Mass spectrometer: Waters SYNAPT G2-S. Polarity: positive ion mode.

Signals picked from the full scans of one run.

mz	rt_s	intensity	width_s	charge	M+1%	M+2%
192.912	842	2.0e2	35	-	-	-
464.744	842	2.0e2	24	-	-	-
359.837	842	1.9e2	31	-	-	-
269.971	842	1.6e2	47	-	-	-
337.860	846	3.5e2	36	-	-	-
180.919	846	2.1e2	28	-	-	-
479.746	846	2.1e2	24	-	-	-
131.970	846	1.9e2	44	-	-	-
188.938	851	1.1e3	60	-	-	-
335.861	851	4.3e2	35	-	-	-
251.910	851	4.2e2	55	-	-	-
325.870	851	3.7e2	51	-	-	-
297.836	851	3.0e2	31	-	-	-
207.986	851	1.8e2	39	-	-	-
238.933	851	1.7e2	20	-	-	-
375.851	854	5.1e2	52	-	-	-
235.873	854	2.3e2	31	-	-	-
138.960	859	2.4e2	20	-	-	-
153.918	859	2.4e2	28	-	-	-
228.883	859	2.3e2	55	-	-	-
169.933	862	4.9e2	47	-	-	-
194.938	862	4.6e2	44	-	-	-
445.803	862	4.5e2	62	-	-	-
385.844	862	4.1e2	51	-	-	-
341.845	862	2.5e2	43	-	-	-
220.926	862	2.3e2	36	-	-	-
217.104	862	2.2e2	36	-	-	-
411.763	862	2.0e2	32	-	-	-
408.786	862	1.7e2	32	-	-	-
302.078	862	1.5e2	36	-	-	-
386.833	865	2.7e2	64	-	-	-
238.940	865	1.9e2	23	-	-	-
219.900	870	4.4e2	32	-	-	-
295.870	870	3.1e2	43	-	-	-
267.371	870	2.2e2	36	-	-	-
197.899	874	2.8e2	32	-	-	-
197.919	878	3.2e2	16	-	-	-
359.831	878	2.1e2	36	-	-	-
417.872	878	2.0e2	20	-	-	-
331.845	878	1.6e2	28	-	-	-
